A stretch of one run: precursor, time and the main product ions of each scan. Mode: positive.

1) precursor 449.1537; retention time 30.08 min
strong (>30%): 236.088 380.884
medium (5-30%): 254.231 313.009 318.718 319.895 364.734 382.150 389.012 389.882 402.826 413.477 430.822 431.381 432.044 433.220
weak (<5%): 200.775 216.091 235.091 336.137 353.318 364.132 366.996 390.770 405.099 407.071

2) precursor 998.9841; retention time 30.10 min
strong (>30%): 667.622 668.603 669.567
medium (5-30%): 666.658 670.655 671.560 930.661 981.975
weak (<5%): 963.266 980.627 981.448

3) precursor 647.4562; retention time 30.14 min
strong (>30%): 441.278 591.395
medium (5-30%): 283.333 297.311 311.258 329.303 347.201 385.274 516.908 578.841 579.850 586.809 587.475 600.882 618.445 628.785 629.435
weak (<5%): 273.009 284.317 291.149 336.357 503.004 535.588 561.964 601.922 604.087 630.152 638.572

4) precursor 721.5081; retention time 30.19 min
strong (>30%): 283.232 652.856
medium (5-30%): 397.315 578.230 660.955 671.507 678.052
weak (<5%): 460.818

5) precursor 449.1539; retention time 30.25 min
strong (>30%): 236.016 380.878
medium (5-30%): 320.008 364.931 402.854 430.390 431.046 433.101
weak (<5%): 122.962 191.182 226.873 234.993 280.915 297.091 344.950 349.231 379.041 388.825 389.814 390.961 403.411 405.331 432.278 440.006

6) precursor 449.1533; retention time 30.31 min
strong (>30%): 236.017 380.928
medium (5-30%): 388.972 402.931 430.840 432.919
weak (<5%): 122.041 133.147 135.047 229.145 238.224 239.222 263.139 318.780 320.051 330.320 345.050 361.156 381.903 390.851 393.182 398.683 402.227 403.867 405.313 405.963 412.938 432.141

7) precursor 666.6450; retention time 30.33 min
strong (>30%): 283.337 293.204 311.286 598.779
medium (5-30%): 185.135 309.301 354.317 453.090 587.529 597.770 606.732 610.564 619.862 620.834 644.234 648.001 648.682 649.218 649.774
weak (<5%): 296.818 522.140 523.273 529.909 605.909 622.132 637.545 647.414 657.091

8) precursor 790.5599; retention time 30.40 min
strong (>30%): 605.445
medium (5-30%): 184.110 283.325 284.320 311.183 662.875 721.979 722.733 743.769 744.874 748.867 752.550 767.261 771.488 773.314
weak (<5%): 313.182 396.182 536.315 590.091 655.091 703.091 747.682 772.320

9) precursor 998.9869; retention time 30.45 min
strong (>30%): 667.551 668.639 669.682
medium (5-30%): 666.617 670.698 671.729 952.980 954.655 981.827
weak (<5%): 791.955 930.682

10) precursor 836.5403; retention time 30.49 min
strong (>30%): 651.594 776.660
medium (5-30%): 283.272 532.532 536.006 738.312 751.837 767.830 768.726 769.323 775.857 777.737 789.415 789.924 790.558
weak (<5%): 249.182 297.231 372.273 563.947 572.364 668.636 674.273 681.494 749.364 750.866 754.091 808.858 818.231

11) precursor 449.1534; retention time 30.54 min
strong (>30%): 235.946
medium (5-30%): 380.943 402.959 430.467 431.141
weak (<5%): 111.042 172.127 191.145 231.044 254.311 265.136 310.862 319.905 330.678 363.863 368.447 381.986 383.317 389.434 389.950 391.051 393.228 406.057 407.236 432.256 432.976

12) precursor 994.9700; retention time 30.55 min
strong (>30%): 665.584
medium (5-30%): 667.700 926.496 934.469 948.282
weak (<5%): 406.238 696.224 935.046 964.149

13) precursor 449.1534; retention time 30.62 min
strong (>30%): 235.956
medium (5-30%): 380.991 382.029 403.060 430.882 432.977
weak (<5%): 135.126 206.077 217.954 316.674 319.960 321.221 363.856 365.292 389.014 389.766 390.860 393.324 405.231 413.094 425.408 431.419 432.153

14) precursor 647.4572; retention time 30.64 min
strong (>30%): 441.172 591.355
medium (5-30%): 283.321 297.331 329.186 347.064 385.192 516.996 578.814 579.547 600.742 628.958
weak (<5%): 235.044 291.198 312.290 433.005 433.998 479.443 502.778 562.809 565.048 586.864 601.464 602.000 616.953 623.896 629.873 637.483

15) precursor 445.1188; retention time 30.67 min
strong (>30%): 426.892 429.014
medium (5-30%): 341.050 376.948 384.940 386.870
weak (<5%): 195.138 295.284 301.017 311.124 314.998 316.950 359.898 377.896 398.765 399.312 400.813 416.182 427.846

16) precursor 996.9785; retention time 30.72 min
strong (>30%): 666.582 667.600
medium (5-30%): 668.585 669.695 979.284 979.966
weak (<5%): 894.507 928.459

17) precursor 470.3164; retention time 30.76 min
strong (>30%): 256.959 401.942 402.903 423.906 451.765
medium (5-30%): 258.136 274.016 350.733 393.908 395.830 399.860 410.982 425.004 425.902 427.414 428.694 433.978 442.774 449.953 450.926 452.530 453.095
weak (<5%): 187.091 324.950 358.091 384.654 411.909 438.688

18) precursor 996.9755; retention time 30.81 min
strong (>30%): 666.617 667.600
medium (5-30%): 668.730 669.610 928.806 979.822
weak (<5%): 666.045 879.859 893.593 936.369 950.611 973.537 978.684

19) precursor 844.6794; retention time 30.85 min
strong (>30%): 775.741 776.727
medium (5-30%): 511.505 570.868 659.598 707.728 763.053 784.686 798.054 798.858 826.502
weak (<5%): 267.909 287.182 390.455 478.138 548.131 561.364 676.727 725.455 739.455 755.727 756.636 785.727 800.000 821.364

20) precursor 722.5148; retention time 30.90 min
strong (>30%): 653.721 654.445 675.881 698.820 704.577 705.098
medium (5-30%): 226.957 255.230 309.272 421.273 509.534 545.953 574.945 577.596 580.866 592.773 636.728 639.592 655.276 662.813 664.409 664.950 672.143 676.761 688.237 692.262 703.419 705.672

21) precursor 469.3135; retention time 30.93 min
strong (>30%): 400.807
medium (5-30%): 311.001 325.015 338.926 386.913 408.976 422.893 450.868 451.737
weak (<5%): 257.126 273.771 329.279 355.273 370.046 384.779 390.949 401.944 403.852 409.740 425.013 425.950 439.356 452.313

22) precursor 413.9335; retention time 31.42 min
strong (>30%): 372.795
medium (5-30%): 200.877 256.950 313.346 314.954 367.997 395.790
weak (<5%): 123.034 131.091 243.182 271.318 284.273 300.870 301.727 344.909 353.050 358.364 366.182 367.045 395.091 404.144

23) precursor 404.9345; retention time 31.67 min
strong (>30%): 242.934 358.938
medium (5-30%): 195.867 229.041 246.936 256.943 261.005 321.771 375.084 382.104 386.405 387.078 391.280
weak (<5%): 244.000 318.050 345.050 345.864 348.858

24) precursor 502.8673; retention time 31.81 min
strong (>30%): 280.998 372.808
medium (5-30%): 221.121 341.070 358.896 415.054 485.077
weak (<5%): 147.047 228.899 298.787 354.952 375.032 386.874 389.933 426.816 435.105 437.142 442.998 444.948 474.396 479.407 480.671 484.320 493.280 493.986

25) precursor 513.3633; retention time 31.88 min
strong (>30%): 298.201 452.934 466.892 467.765 494.931 495.930 503.540
medium (5-30%): 298.777 300.184 334.818 351.046 373.000 375.000 424.909 427.679 429.273 444.862 468.810 483.135 485.455 501.182
weak (<5%): 365.000

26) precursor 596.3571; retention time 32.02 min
strong (>30%): 339.220 528.953 549.799
medium (5-30%): 382.770 399.674 433.914 536.437 548.601 553.091 578.100 582.049
weak (<5%): 329.091

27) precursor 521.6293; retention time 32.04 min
strong (>30%): 281.080 283.123 474.875 502.713 505.115
medium (5-30%): 222.909 358.951 372.864 390.683 453.207 460.947 477.712 490.166 497.865 503.300 503.867 512.221 516.407
weak (<5%): 265.091 282.273 309.000 387.091 389.091

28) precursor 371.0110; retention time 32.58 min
strong (>30%): 354.960
medium (5-30%): 283.030 312.108 353.034
weak (<5%): 133.039 231.142 235.095 258.964 281.278 282.124 302.910 319.227 324.967 328.082 330.052 335.050 336.325

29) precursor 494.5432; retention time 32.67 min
strong (>30%): 447.875 476.166
medium (5-30%): 280.813 281.320 298.675 334.095 408.805 417.230 425.954 427.079 430.041 432.233 434.047 434.894 448.952 466.226 471.503 477.091 480.264
weak (<5%): 138.000 436.182 450.182

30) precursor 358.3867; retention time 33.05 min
strong (>30%): 270.096 298.052 342.012
medium (5-30%): 218.000 228.909 244.909 255.000 267.990 268.961 290.724 299.047 300.909
weak (<5%): 341.091

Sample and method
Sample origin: Mus musculus
Acquired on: LTQ-FT Thermo Scientific
Study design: Lipid droplets were isolated from hepatocytes of mice that were fed normal chow, fasted, or fed a high-fat diet. Lipidomic profiles of triacylglycerols and phospholipids were compared to see how nutritional stress changes the lipid droplet lipidome.
Treatment: fed high-fat diet
Genotype: wild type
Method: TG positive mode LC-MS, LTQ ion trap
Material: hepatocyte lipid droplets
Data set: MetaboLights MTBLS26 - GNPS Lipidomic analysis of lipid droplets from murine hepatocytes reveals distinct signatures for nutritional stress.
